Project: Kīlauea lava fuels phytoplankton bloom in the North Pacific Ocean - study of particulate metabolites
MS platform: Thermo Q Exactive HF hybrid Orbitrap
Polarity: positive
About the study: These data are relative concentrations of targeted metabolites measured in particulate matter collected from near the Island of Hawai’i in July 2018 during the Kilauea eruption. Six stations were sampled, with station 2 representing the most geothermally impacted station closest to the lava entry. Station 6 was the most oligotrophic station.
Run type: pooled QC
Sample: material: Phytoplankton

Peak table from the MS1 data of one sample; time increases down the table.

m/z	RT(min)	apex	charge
249.1849	1.80	3.3e4	-
130.1592	1.81	5.6e5	1
228.1231	1.82	3.6e4	-
180.5746	1.82	3.3e4	-
214.9000	1.82	4.8e4	-
135.9651	1.82	3.7e4	-
226.8908	1.82	3.6e4	-
99.0141	1.83	8.4e4	-
127.9669	1.83	3.6e4	-
141.9834	1.83	8.2e4	-
216.0962	1.84	1.5e5	-
97.5148	1.84	8.5e4	-
196.5497	1.84	3.1e4	-
284.1493	1.84	3.1e4	-
319.8794	1.84	3.1e4	-
140.9958	1.85	4.5e4	-
230.0847	1.87	3.2e4	-
385.1104	1.88	1.6e5	-
100.5104	1.88	1.2e5	-
99.0141	1.88	9.1e4	-
171.1014	1.88	5.1e4	-
141.9835	1.88	1.1e5	-
214.0636	1.88	5.3e4	-
184.4856	1.88	3.5e4	-
176.9274	1.88	3.4e4	-
156.9907	1.89	2.5e5	-
149.9561	1.89	3.7e4	-
184.9856	1.89	1.9e5	-
111.5221	1.89	6.3e4	-
191.9561	1.89	6.0e4	-
154.9669	1.89	3.9e4	-
259.0999	1.90	5.5e4	-
141.9834	1.90	9.0e4	-
197.0481	1.92	3.6e4	-
117.9598	1.92	1.0e5	-
303.8838	1.93	1.8e5	-
111.5220	1.93	6.8e4	-
222.6194	1.93	5.1e4	-
171.1015	1.93	4.5e4	-
172.9956	1.93	4.4e4	-
191.0895	1.94	5.0e5	1
208.1161	1.94	4.8e5	1
133.9747	1.94	8.7e4	-
209.1194	1.94	6.4e4	-
192.0928	1.94	5.2e4	-
144.0808	1.94	3.8e4	-
161.9695	1.94	3.8e4	-
124.0413	1.94	2.3e5	-
141.9835	1.94	9.0e4	-
159.0917	1.94	3.8e4	-
209.9872	1.95	3.1e4	-
94.5472	1.95	6.4e4	-
146.0601	1.95	4.9e4	-
130.0653	1.95	3.6e4	-
173.9595	1.96	4.1e4	-
157.9739	1.96	3.2e4	-
227.1753	1.96	3.1e4	-
141.9835	1.97	8.8e4	-
156.9661	1.98	1.1e5	-
115.0756	1.98	6.6e4	-
99.0141	1.99	8.6e4	-
111.5222	1.99	5.9e4	-
110.5220	1.99	2.2e5	-
171.1014	1.99	4.2e4	-
117.9548	2.00	3.7e4	-
246.1701	2.00	3.0e4	-
275.8889	2.01	1.1e5	-
141.9835	2.03	1.0e5	-
223.0965	2.04	1.0e5	-
214.0640	2.04	3.9e4	-
200.9724	2.06	1.9e5	-
141.9836	2.06	9.4e4	-
168.0958	2.06	4.7e4	-
246.0074	2.06	3.6e4	-
167.0339	2.06	4.8e4	-
171.1015	2.07	5.1e4	-
150.0852	2.07	4.4e4	-
222.6192	2.09	4.6e4	-
327.2013	2.09	2.7e5	1
372.2594	2.09	1.2e5	1
113.0170	2.09	4.9e4	-
349.1833	2.10	1.5e5	-
141.9835	2.10	9.3e4	-
172.9963	2.10	4.2e4	-
123.0441	2.10	3.1e4	-
138.4800	2.11	3.0e4	-
111.5221	2.11	5.8e4	-
314.0917	2.12	8.9e4	1
253.1911	2.12	4.4e5	1
298.0968	2.13	1.7e5	-
141.9834	2.13	9.0e4	-
112.9671	2.15	8.1e4	-
141.9835	2.16	9.7e4	-
99.0141	2.16	8.7e4	-
136.0757	2.16	4.2e4	-
172.9958	2.16	4.6e4	-
404.2491	2.16	3.3e4	-
204.9668	2.17	7.8e4	-
188.5634	2.17	1.2e5	-
111.5221	2.17	5.3e4	-
140.9512	2.18	3.2e4	-
358.2072	2.18	9.9e4	-
278.8904	2.18	3.4e4	-
216.0961	2.19	1.7e5	-
196.5496	2.19	3.5e4	-
167.0702	2.19	3.0e4	-
227.1753	2.20	1.9e5	-
214.0640	2.20	5.4e4	-
165.0458	2.20	3.3e4	-
171.1014	2.22	4.4e4	-
284.1492	2.22	1.1e5	-
323.0910	2.22	3.7e4	-
141.9834	2.23	1.0e5	-
213.2833	2.24	5.5e4	-
214.9000	2.24	5.4e4	-
111.5221	2.24	5.3e4	-
99.0141	2.25	8.8e4	-
158.1175	2.26	4.6e4	-
124.0438	2.26	5.9e4	-
172.9961	2.26	4.4e4	-
189.0596	2.27	4.2e4	-
174.9766	2.27	4.0e4	-
99.0140	2.27	8.2e4	-
98.0140	2.27	5.1e4	-
101.5280	2.27	3.2e4	-
141.9835	2.28	9.6e4	-
293.8548	2.28	3.2e4	-
216.0951	2.28	1.5e5	-
181.0715	2.28	3.2e4	-
372.1863	2.29	3.3e4	-
141.9834	2.30	1.0e5	-
174.1124	2.31	7.4e4	-
156.1019	2.31	6.2e4	-
185.1167	2.32	3.1e4	-
99.0141	2.32	8.3e4	-
128.1071	2.32	6.9e4	-
171.1013	2.32	4.1e4	-
124.0413	2.33	1.8e5	-
226.0532	2.33	1.8e5	-
147.0993	2.33	3.0e5	-
111.5220	2.33	5.1e4	-
181.9882	2.33	5.0e4	-
214.0640	2.34	4.4e4	-
228.0689	2.35	4.0e5	-
132.0037	2.35	1.2e5	-
245.1860	2.35	8.5e4	-
141.9834	2.35	8.1e4	-
171.1014	2.35	4.7e4	-
174.0695	2.35	3.5e4	-
97.9692	2.35	3.1e4	-
99.5127	2.36	2.9e5	-
216.0961	2.36	1.4e5	-
121.0951	2.36	6.9e4	-
146.0917	2.36	6.8e4	-
181.1273	2.36	4.3e4	-
118.0733	2.36	4.2e4	-
166.1358	2.37	5.4e5	1
134.0934	2.37	1.4e5	-
133.0856	2.37	4.2e4	-
147.6417	2.37	3.8e4	-
148.5720	2.37	3.7e4	-
288.9191	2.37	3.3e4	-
378.2146	2.37	3.2e4	-
164.1261	2.37	3.7e5	-
157.0859	2.37	6.6e4	-
155.9746	2.38	4.8e4	-
146.0933	2.38	1.2e5	-
222.6192	2.38	5.4e4	-
184.4855	2.38	3.7e4	-
216.0943	2.39	1.4e5	-
197.0968	2.39	7.1e4	-
141.9835	2.39	1.1e5	-
160.1332	2.39	7.9e4	-
151.0914	2.39	6.7e4	-
157.0859	2.39	5.5e4	-
142.1227	2.39	4.7e4	-
150.9958	2.40	3.7e4	-
173.9596	2.41	3.3e4	-
99.0141	2.43	8.8e4	-
185.1164	2.44	3.2e4	-
195.9935	2.45	1.6e5	-
125.9643	2.45	7.0e4	-
138.4800	2.45	3.6e4	-
111.0206	2.46	6.5e5	-
190.0723	2.46	8.1e4	-
178.9907	2.46	1.0e5	-
141.9835	2.46	1.0e5	-
111.5222	2.46	5.5e4	-
126.9721	2.47	1.5e5	-
139.9879	2.47	3.2e5	-
172.9774	2.48	7.7e4	-
265.1546	2.48	4.0e4	-
331.9159	2.48	3.3e4	-
217.1070	2.48	3.2e4	-
216.0962	2.50	1.3e5	-
139.9822	2.51	7.3e4	-
185.1159	2.51	3.1e4	-
151.9786	2.52	3.5e4	-
171.1014	2.53	4.1e4	-
157.9738	2.54	3.3e4	-
